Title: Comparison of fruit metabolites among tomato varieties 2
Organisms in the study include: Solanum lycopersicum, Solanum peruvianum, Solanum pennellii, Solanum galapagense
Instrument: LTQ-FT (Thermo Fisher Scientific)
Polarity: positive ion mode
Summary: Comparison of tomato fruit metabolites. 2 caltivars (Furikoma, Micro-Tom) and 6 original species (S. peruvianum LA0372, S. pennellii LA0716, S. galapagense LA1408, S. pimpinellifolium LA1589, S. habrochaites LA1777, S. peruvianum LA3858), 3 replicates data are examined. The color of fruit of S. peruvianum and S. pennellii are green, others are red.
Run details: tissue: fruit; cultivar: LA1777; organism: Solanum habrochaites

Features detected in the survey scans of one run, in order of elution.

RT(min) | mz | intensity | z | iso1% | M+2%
54.65 | 308.001 | 2.3e4 | - | - | -
54.65 | 311.995 | 6.3e3 | - | - | -
54.68 | 714.580 | 1.4e4 | 1 | 43 | -
54.68 | 235.176 | 7.3e3 | - | - | -
54.72 | 397.267 | 2.2e4 | - | - | -
54.72 | 1429.037 | 4.8e3 | - | - | -
54.78 | 714.568 | 3.5e4 | - | - | -
54.78 | 733.529 | 1.7e4 | 2 | 80 | -
54.78 | 1132.746 | 1.4e4 | 1 | 75 | -
54.81 | 714.538 | 6.4e4 | 1 | 46 | 17
54.81 | 1429.111 | 2.6e4 | - | - | -
54.81 | 1119.735 | 2.3e4 | - | - | -
54.81 | 397.769 | 1.7e4 | - | - | -
54.81 | 1323.837 | 1.4e4 | - | - | -
54.81 | 1167.196 | 1.2e4 | 2 | 138 | -
54.81 | 249.207 | 8.6e3 | - | - | -
54.85 | 801.624 | 9.1e3 | - | - | -
54.85 | 1428.032 | 6.7e3 | - | - | -
54.85 | 783.545 | 4.6e3 | - | - | -
54.88 | 381.030 | 3.3e3 | - | - | -
54.91 | 782.589 | 9.9e3 | - | - | -
55.04 | 540.605 | 6.1e4 | 3 | 83 | -
55.04 | 379.035 | 2.9e4 | 1 | 28 | -
55.04 | 377.038 | 2.7e4 | - | - | -
55.04 | 609.241 | 2.2e4 | - | - | -
55.04 | 553.253 | 1.5e4 | - | - | -
55.04 | 378.020 | 1.3e4 | - | - | -
55.04 | 609.320 | 8.3e3 | - | - | -
55.07 | 570.328 | 3.6e4 | - | - | -
55.09 | 415.199 | 2.7e4 | - | - | -
55.09 | 415.451 | 2.7e4 | - | - | -
55.09 | 1080.561 | 2.5e4 | - | - | -
55.09 | 843.460 | 1.9e4 | - | - | -
55.09 | 834.915 | 1.7e4 | - | - | -
55.09 | 540.959 | 1.5e4 | - | - | -
55.09 | 625.280 | 1.2e4 | - | - | -
55.12 | 553.264 | 6.5e4 | 3 | 65 | -
55.12 | 818.918 | 4.5e4 | - | - | -
55.12 | 812.422 | 2.0e4 | - | - | -
55.12 | 1114.566 | 1.8e4 | - | - | -
55.12 | 541.275 | 1.3e4 | - | - | -
55.12 | 558.589 | 1.2e4 | - | - | -
55.12 | 539.616 | 1.1e4 | - | - | -
55.12 | 818.380 | 7.5e3 | - | - | -
55.17 | 308.009 | 5.3e3 | - | - | -
55.20 | 311.992 | 3.0e4 | - | - | -
55.20 | 1115.064 | 2.3e4 | - | - | -
55.20 | 312.999 | 2.1e4 | - | - | -
55.20 | 313.993 | 1.8e4 | - | - | -
55.20 | 609.206 | 3.8e3 | - | - | -
55.22 | 553.932 | 1.3e4 | - | - | -
55.22 | 307.990 | 5.7e3 | - | - | -
55.25 | 829.894 | 1.9e4 | - | - | -
55.27 | 265.954 | 4.8e4 | - | - | -
55.27 | 267.951 | 4.7e4 | - | - | -
55.27 | 415.701 | 9.0e3 | - | - | -
55.30 | 540.619 | 6.4e4 | - | - | -
55.30 | 265.955 | 3.8e4 | - | - | -
55.35 | 810.471 | 5.3e3 | - | - | -
55.37 | 309.987 | 4.6e3 | - | - | -
55.40 | 265.954 | 6.2e4 | - | - | -
55.40 | 269.948 | 1.9e4 | - | - | -
55.40 | 311.999 | 1.3e4 | - | - | -
55.40 | 558.923 | 1.0e4 | - | - | -
55.40 | 310.997 | 9.1e3 | - | - | -
55.43 | 811.388 | 1.3e4 | - | - | -
55.43 | 309.002 | 8.7e3 | - | - | -
55.43 | 818.399 | 5.7e3 | - | - | -
55.43 | 380.028 | 3.8e3 | - | - | -
55.55 | 625.280 | 9.2e3 | - | - | -
55.58 | 267.951 | 6.2e4 | - | - | -
55.58 | 810.381 | 4.5e4 | - | - | -
55.58 | 570.316 | 5.2e3 | - | - | -
55.58 | 548.272 | 4.1e3 | - | - | -
55.63 | 553.602 | 2.1e4 | - | - | -
55.68 | 311.992 | 2.2e4 | - | - | -
55.68 | 812.407 | 7.2e3 | - | - | -
55.68 | 1217.512 | 6.7e3 | - | - | -
55.68 | 811.454 | 6.4e3 | - | - | -
55.71 | 1103.718 | 1.2e4 | - | - | -
55.73 | 611.278 | 9.6e3 | - | - | -
55.73 | 1123.644 | 4.8e3 | - | - | -
55.76 | 269.949 | 1.7e4 | - | - | -
55.76 | 1139.659 | 1.3e4 | - | - | -
55.76 | 312.003 | 5.1e3 | - | - | -
55.89 | 308.978 | 4.7e3 | - | - | -
55.91 | 1102.704 | 6.3e4 | 1 | 31 | -
55.91 | 810.936 | 4.5e4 | - | - | -
55.91 | 553.263 | 4.1e4 | 3 | 127 | -
55.91 | 1217.566 | 3.3e4 | - | - | -
55.91 | 312.999 | 2.3e4 | - | - | -
55.91 | 810.953 | 1.9e4 | - | - | -
55.91 | 811.439 | 1.7e4 | - | - | -
55.91 | 309.002 | 1.7e4 | - | - | -
55.91 | 1101.663 | 1.5e4 | - | - | -
55.91 | 1114.565 | 1.4e4 | - | - | -
55.91 | 810.345 | 1.3e4 | - | - | -
55.91 | 553.253 | 1.2e4 | - | - | -
55.91 | 579.271 | 1.2e4 | - | - | -
55.91 | 309.988 | 9.4e3 | - | - | -
55.91 | 540.603 | 9.2e3 | - | - | -
55.91 | 811.888 | 6.7e3 | - | - | -
55.91 | 610.316 | 5.9e3 | - | - | -
55.94 | 1140.666 | 1.0e4 | - | - | -
55.94 | 811.455 | 6.4e3 | - | - | -
55.96 | 311.002 | 5.6e4 | - | - | -
55.96 | 1217.511 | 6.5e3 | - | - | -
55.99 | 1080.560 | 9.4e3 | - | - | -
55.99 | 812.928 | 7.8e3 | - | - | -
56.06 | 312.999 | 1.7e4 | - | - | -
56.06 | 269.949 | 1.6e4 | - | - | -
56.06 | 608.272 | 7.5e3 | - | - | -
56.06 | 307.990 | 6.6e3 | - | - | -
56.06 | 558.924 | 5.5e3 | - | - | -
56.09 | 811.905 | 1.3e4 | - | - | -
56.09 | 540.939 | 7.6e3 | - | - | -
56.09 | 547.938 | 5.9e3 | - | - | -
56.09 | 570.317 | 5.4e3 | - | - | -
56.11 | 1218.512 | 5.2e3 | - | - | -
56.19 | 821.415 | 5.6e3 | - | - | -
56.19 | 571.330 | 5.4e3 | - | - | -
56.22 | 1125.692 | 8.5e3 | - | - | -
56.24 | 818.898 | 4.1e3 | - | - | -
56.27 | 380.034 | 1.3e4 | - | - | -
56.27 | 811.439 | 1.2e4 | - | - | -
56.27 | 611.278 | 9.7e3 | - | - | -
56.27 | 558.587 | 9.2e3 | - | - | -
56.29 | 267.952 | 4.8e4 | - | - | -
56.29 | 810.383 | 4.4e4 | 1 | 34 | -
56.29 | 810.938 | 2.7e4 | - | - | -
56.29 | 553.589 | 8.7e3 | - | - | -
56.32 | 611.299 | 5.8e3 | - | - | -
56.37 | 309.005 | 5.2e4 | - | - | -
56.42 | 378.037 | 5.3e4 | - | - | -
56.48 | 236.185 | 3.3e4 | - | - | -
56.58 | 579.272 | 6.2e3 | - | - | -
56.58 | 307.991 | 5.4e3 | - | - | -
56.60 | 812.931 | 4.5e3 | - | - | -
56.63 | 236.185 | 3.4e4 | - | - | -
56.63 | 610.263 | 9.0e3 | - | - | -
56.63 | 540.604 | 5.7e3 | - | - | -
56.66 | 610.315 | 3.8e3 | - | - | -
56.68 | 313.001 | 1.0e4 | - | - | -
56.68 | 821.406 | 4.5e3 | - | - | -
56.76 | 267.953 | 7.9e3 | - | - | -
56.78 | 610.245 | 6.1e3 | - | - | -
56.78 | 307.945 | 2.7e3 | - | - | -
56.81 | 1361.298 | 6.8e3 | - | - | -
56.81 | 553.923 | 3.3e3 | - | - | -
56.84 | 307.991 | 4.4e3 | - | - | -
56.89 | 265.955 | 5.6e4 | - | - | -
56.91 | 309.005 | 5.1e4 | - | - | -
